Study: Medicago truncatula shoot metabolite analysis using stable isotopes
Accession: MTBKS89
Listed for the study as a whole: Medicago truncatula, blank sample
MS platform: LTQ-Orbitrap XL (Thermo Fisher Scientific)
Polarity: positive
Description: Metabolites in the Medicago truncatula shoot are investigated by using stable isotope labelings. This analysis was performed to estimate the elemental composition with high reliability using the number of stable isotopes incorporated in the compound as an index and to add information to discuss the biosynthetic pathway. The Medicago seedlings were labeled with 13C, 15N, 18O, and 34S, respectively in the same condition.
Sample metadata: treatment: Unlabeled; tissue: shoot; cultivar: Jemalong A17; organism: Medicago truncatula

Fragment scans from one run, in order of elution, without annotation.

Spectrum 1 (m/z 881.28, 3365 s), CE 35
{"mz": 267.19, "i": 322} {"mz": 281.05, "i": 470} {"mz": 341.97, "i": 274} {"mz": 355.19, "i": 622} {"mz": 356.15, "i": 923} {"mz": 357.10, "i": 450} {"mz": 372.45, "i": 236} {"mz": 373.24, "i": 179} {"mz": 430.08, "i": 234} {"mz": 446.96, "i": 200} {"mz": 505.04, "i": 270} {"mz": 603.16, "i": 443} {"mz": 795.56, "i": 307} {"mz": 816.92, "i": 999}

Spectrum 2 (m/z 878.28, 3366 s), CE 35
{"mz": 267.17, "i": 156} {"mz": 281.13, "i": 337} {"mz": 341.17, "i": 184} {"mz": 355.10, "i": 999} {"mz": 356.08, "i": 139} {"mz": 371.00, "i": 246} {"mz": 429.06, "i": 211} {"mz": 444.97, "i": 293} {"mz": 503.01, "i": 263} {"mz": 791.64, "i": 88} {"mz": 793.69, "i": 96} {"mz": 813.59, "i": 145} {"mz": 814.67, "i": 374} {"mz": 815.68, "i": 194}

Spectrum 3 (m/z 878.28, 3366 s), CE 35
{"mz": 267.09, "i": 202} {"mz": 281.10, "i": 454} {"mz": 341.04, "i": 90} {"mz": 355.14, "i": 999} {"mz": 356.06, "i": 169} {"mz": 371.04, "i": 350} {"mz": 429.10, "i": 316} {"mz": 444.98, "i": 360} {"mz": 503.06, "i": 283} {"mz": 793.52, "i": 211} {"mz": 797.51, "i": 136} {"mz": 814.65, "i": 391} {"mz": 815.61, "i": 92} {"mz": 860.91, "i": 92}

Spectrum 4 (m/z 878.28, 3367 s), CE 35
{"mz": 281.14, "i": 433} {"mz": 282.22, "i": 334} {"mz": 341.28, "i": 222} {"mz": 355.09, "i": 999} {"mz": 356.19, "i": 994} {"mz": 371.03, "i": 326} {"mz": 371.95, "i": 266} {"mz": 446.02, "i": 396} {"mz": 503.10, "i": 229} {"mz": 504.08, "i": 304} {"mz": 519.28, "i": 204} {"mz": 794.59, "i": 297} {"mz": 815.12, "i": 193} {"mz": 815.84, "i": 541}

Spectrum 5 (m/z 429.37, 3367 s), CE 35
{"mz": 137.06, "i": 49} {"mz": 149.14, "i": 44} {"mz": 163.23, "i": 142} {"mz": 165.09, "i": 999} {"mz": 175.24, "i": 43} {"mz": 177.05, "i": 59} {"mz": 191.22, "i": 70} {"mz": 201.23, "i": 45} {"mz": 205.15, "i": 211} {"mz": 219.14, "i": 84} {"mz": 401.48, "i": 129} {"mz": 411.43, "i": 130}

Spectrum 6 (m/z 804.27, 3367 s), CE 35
{"mz": 249.20, "i": 136} {"mz": 281.10, "i": 668} {"mz": 341.09, "i": 158} {"mz": 355.02, "i": 250} {"mz": 371.10, "i": 574} {"mz": 428.95, "i": 286} {"mz": 445.00, "i": 344} {"mz": 502.90, "i": 445} {"mz": 519.00, "i": 135} {"mz": 583.74, "i": 301} {"mz": 621.58, "i": 181} {"mz": 718.53, "i": 148} {"mz": 740.54, "i": 687} {"mz": 745.29, "i": 999}

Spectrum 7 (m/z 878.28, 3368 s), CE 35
{"mz": 267.07, "i": 126} {"mz": 281.17, "i": 250} {"mz": 341.25, "i": 150} {"mz": 355.10, "i": 999} {"mz": 356.18, "i": 157} {"mz": 371.02, "i": 232} {"mz": 429.11, "i": 232} {"mz": 445.06, "i": 243} {"mz": 502.99, "i": 197} {"mz": 791.45, "i": 132} {"mz": 813.04, "i": 105} {"mz": 814.01, "i": 274} {"mz": 814.94, "i": 278} {"mz": 815.82, "i": 149}

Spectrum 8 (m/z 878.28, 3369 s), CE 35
{"mz": 267.11, "i": 242} {"mz": 281.12, "i": 307} {"mz": 325.09, "i": 159} {"mz": 341.18, "i": 197} {"mz": 355.20, "i": 999} {"mz": 371.06, "i": 313} {"mz": 429.00, "i": 294} {"mz": 445.02, "i": 332} {"mz": 502.86, "i": 292} {"mz": 519.03, "i": 192} {"mz": 793.54, "i": 245} {"mz": 797.37, "i": 149} {"mz": 814.94, "i": 422} {"mz": 815.79, "i": 139}

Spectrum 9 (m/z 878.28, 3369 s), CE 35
{"mz": 281.07, "i": 412} {"mz": 355.10, "i": 841} {"mz": 356.16, "i": 999} {"mz": 357.18, "i": 332} {"mz": 371.06, "i": 383} {"mz": 372.06, "i": 271} {"mz": 430.00, "i": 293} {"mz": 445.05, "i": 399} {"mz": 445.99, "i": 588} {"mz": 446.98, "i": 359} {"mz": 504.16, "i": 430} {"mz": 794.52, "i": 265} {"mz": 815.50, "i": 696} {"mz": 816.54, "i": 883}

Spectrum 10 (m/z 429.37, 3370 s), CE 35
{"mz": 137.14, "i": 47} {"mz": 149.17, "i": 59} {"mz": 163.17, "i": 155} {"mz": 165.09, "i": 999} {"mz": 175.18, "i": 56} {"mz": 177.23, "i": 62} {"mz": 191.14, "i": 74} {"mz": 205.16, "i": 175} {"mz": 219.14, "i": 70} {"mz": 401.49, "i": 130} {"mz": 411.41, "i": 141}

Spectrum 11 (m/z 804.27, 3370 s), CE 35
{"mz": 281.15, "i": 667} {"mz": 341.18, "i": 283} {"mz": 355.17, "i": 336} {"mz": 370.88, "i": 333} {"mz": 429.10, "i": 623} {"mz": 445.04, "i": 278} {"mz": 502.97, "i": 584} {"mz": 583.69, "i": 317} {"mz": 621.54, "i": 329} {"mz": 740.45, "i": 627} {"mz": 741.45, "i": 379} {"mz": 745.00, "i": 571} {"mz": 745.67, "i": 999} {"mz": 758.55, "i": 214}

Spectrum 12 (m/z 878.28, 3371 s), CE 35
{"mz": 267.16, "i": 167} {"mz": 281.13, "i": 429} {"mz": 341.12, "i": 181} {"mz": 355.09, "i": 999} {"mz": 356.11, "i": 193} {"mz": 371.00, "i": 206} {"mz": 428.96, "i": 197} {"mz": 445.04, "i": 316} {"mz": 503.10, "i": 179} {"mz": 791.34, "i": 194} {"mz": 813.41, "i": 217} {"mz": 814.54, "i": 331} {"mz": 815.72, "i": 228} {"mz": 831.26, "i": 207}

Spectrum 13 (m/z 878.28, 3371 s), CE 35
{"mz": 251.19, "i": 99} {"mz": 267.10, "i": 126} {"mz": 281.21, "i": 295} {"mz": 341.24, "i": 115} {"mz": 355.07, "i": 999} {"mz": 370.88, "i": 326} {"mz": 429.06, "i": 134} {"mz": 445.06, "i": 243} {"mz": 502.80, "i": 96} {"mz": 576.89, "i": 141} {"mz": 793.62, "i": 345} {"mz": 797.43, "i": 219} {"mz": 814.70, "i": 406} {"mz": 815.71, "i": 200}

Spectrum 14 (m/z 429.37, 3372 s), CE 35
{"mz": 137.07, "i": 42} {"mz": 149.09, "i": 52} {"mz": 163.13, "i": 135} {"mz": 165.09, "i": 999} {"mz": 175.21, "i": 70} {"mz": 177.07, "i": 59} {"mz": 191.16, "i": 69} {"mz": 201.24, "i": 52} {"mz": 205.13, "i": 198} {"mz": 219.16, "i": 79} {"mz": 401.46, "i": 130} {"mz": 411.48, "i": 141}

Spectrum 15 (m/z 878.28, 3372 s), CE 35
{"mz": 281.25, "i": 358} {"mz": 355.03, "i": 999} {"mz": 356.18, "i": 611} {"mz": 357.27, "i": 465} {"mz": 371.33, "i": 343} {"mz": 445.01, "i": 366} {"mz": 503.01, "i": 258} {"mz": 504.07, "i": 259} {"mz": 794.59, "i": 448} {"mz": 798.51, "i": 235} {"mz": 815.36, "i": 459} {"mz": 816.37, "i": 232} {"mz": 861.45, "i": 262} {"mz": 862.40, "i": 269}

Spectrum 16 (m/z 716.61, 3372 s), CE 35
{"mz": 323.42, "i": 47} {"mz": 461.34, "i": 60} {"mz": 652.86, "i": 123} {"mz": 653.61, "i": 999}

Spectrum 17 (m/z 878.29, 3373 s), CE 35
{"mz": 281.24, "i": 248} {"mz": 341.11, "i": 182} {"mz": 355.17, "i": 999} {"mz": 356.19, "i": 166} {"mz": 370.97, "i": 347} {"mz": 429.08, "i": 203} {"mz": 445.06, "i": 264} {"mz": 502.93, "i": 204} {"mz": 791.62, "i": 348} {"mz": 792.84, "i": 160} {"mz": 813.35, "i": 231} {"mz": 814.56, "i": 542} {"mz": 815.60, "i": 203} {"mz": 831.70, "i": 206}

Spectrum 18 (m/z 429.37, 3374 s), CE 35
{"mz": 137.20, "i": 50} {"mz": 149.20, "i": 45} {"mz": 163.10, "i": 170} {"mz": 165.07, "i": 999} {"mz": 175.08, "i": 66} {"mz": 177.19, "i": 56} {"mz": 191.22, "i": 75} {"mz": 201.26, "i": 42} {"mz": 205.17, "i": 190} {"mz": 219.12, "i": 67} {"mz": 317.31, "i": 50} {"mz": 401.35, "i": 122} {"mz": 411.35, "i": 177}

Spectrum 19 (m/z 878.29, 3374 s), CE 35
{"mz": 281.25, "i": 317} {"mz": 355.04, "i": 999} {"mz": 356.20, "i": 558} {"mz": 371.12, "i": 161} {"mz": 429.17, "i": 156} {"mz": 503.98, "i": 176} {"mz": 601.56, "i": 170} {"mz": 793.49, "i": 553} {"mz": 794.42, "i": 315} {"mz": 797.55, "i": 307} {"mz": 814.71, "i": 209} {"mz": 815.59, "i": 555} {"mz": 846.78, "i": 190} {"mz": 861.69, "i": 166}

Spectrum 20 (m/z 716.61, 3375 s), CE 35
{"mz": 323.39, "i": 49} {"mz": 461.46, "i": 59} {"mz": 653.50, "i": 999}

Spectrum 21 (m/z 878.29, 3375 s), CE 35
{"mz": 281.25, "i": 384} {"mz": 355.05, "i": 664} {"mz": 356.22, "i": 999} {"mz": 357.09, "i": 407} {"mz": 385.50, "i": 383} {"mz": 504.61, "i": 386} {"mz": 578.73, "i": 541} {"mz": 601.39, "i": 561} {"mz": 794.76, "i": 565} {"mz": 798.44, "i": 545} {"mz": 816.10, "i": 665} {"mz": 817.00, "i": 627} {"mz": 821.87, "i": 393} {"mz": 861.91, "i": 469}

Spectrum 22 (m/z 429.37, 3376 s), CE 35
{"mz": 137.15, "i": 53} {"mz": 149.16, "i": 51} {"mz": 163.08, "i": 146} {"mz": 165.09, "i": 999} {"mz": 166.17, "i": 78} {"mz": 175.23, "i": 51} {"mz": 191.23, "i": 69} {"mz": 205.21, "i": 186} {"mz": 219.16, "i": 64} {"mz": 365.25, "i": 61} {"mz": 383.43, "i": 80} {"mz": 401.44, "i": 95} {"mz": 411.43, "i": 146} {"mz": 412.42, "i": 54}

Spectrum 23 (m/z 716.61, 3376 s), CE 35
{"mz": 323.29, "i": 47} {"mz": 461.26, "i": 59} {"mz": 653.46, "i": 999}

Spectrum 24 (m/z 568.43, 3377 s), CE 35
{"mz": 171.02, "i": 48} {"mz": 183.23, "i": 55} {"mz": 185.32, "i": 97} {"mz": 197.24, "i": 82} {"mz": 225.18, "i": 63} {"mz": 237.10, "i": 67} {"mz": 338.28, "i": 614} {"mz": 430.47, "i": 116} {"mz": 458.36, "i": 60} {"mz": 476.31, "i": 999} {"mz": 487.48, "i": 47} {"mz": 505.30, "i": 66} {"mz": 523.26, "i": 136} {"mz": 550.37, "i": 141}

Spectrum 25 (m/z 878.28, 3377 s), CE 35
{"mz": 267.12, "i": 170} {"mz": 281.28, "i": 392} {"mz": 341.04, "i": 224} {"mz": 355.19, "i": 999} {"mz": 429.10, "i": 215} {"mz": 445.09, "i": 403} {"mz": 599.70, "i": 159} {"mz": 699.56, "i": 161} {"mz": 729.77, "i": 164} {"mz": 792.64, "i": 762} {"mz": 793.57, "i": 371} {"mz": 814.68, "i": 819} {"mz": 832.45, "i": 369} {"mz": 859.60, "i": 689}

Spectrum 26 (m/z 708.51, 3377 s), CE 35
{"mz": 607.24, "i": 142} {"mz": 663.33, "i": 999}

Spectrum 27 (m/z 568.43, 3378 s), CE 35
{"mz": 197.19, "i": 74} {"mz": 283.32, "i": 95} {"mz": 337.47, "i": 75} {"mz": 338.32, "i": 456} {"mz": 339.37, "i": 78} {"mz": 429.40, "i": 75} {"mz": 430.42, "i": 109} {"mz": 476.22, "i": 999} {"mz": 477.43, "i": 131} {"mz": 505.30, "i": 79} {"mz": 521.38, "i": 77} {"mz": 523.25, "i": 91} {"mz": 549.40, "i": 199} {"mz": 550.48, "i": 156}

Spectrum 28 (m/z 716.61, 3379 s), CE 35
{"mz": 323.29, "i": 52} {"mz": 461.41, "i": 95} {"mz": 652.82, "i": 63} {"mz": 653.52, "i": 999} {"mz": 671.33, "i": 43}

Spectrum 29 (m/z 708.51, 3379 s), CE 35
{"mz": 607.33, "i": 133} {"mz": 663.34, "i": 999}

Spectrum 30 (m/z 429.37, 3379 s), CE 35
{"mz": 137.02, "i": 58} {"mz": 163.22, "i": 129} {"mz": 165.07, "i": 999} {"mz": 175.18, "i": 80} {"mz": 177.15, "i": 51} {"mz": 191.21, "i": 102} {"mz": 205.13, "i": 140} {"mz": 219.27, "i": 79} {"mz": 317.44, "i": 58} {"mz": 341.22, "i": 46} {"mz": 384.31, "i": 63} {"mz": 401.52, "i": 88} {"mz": 411.50, "i": 246}
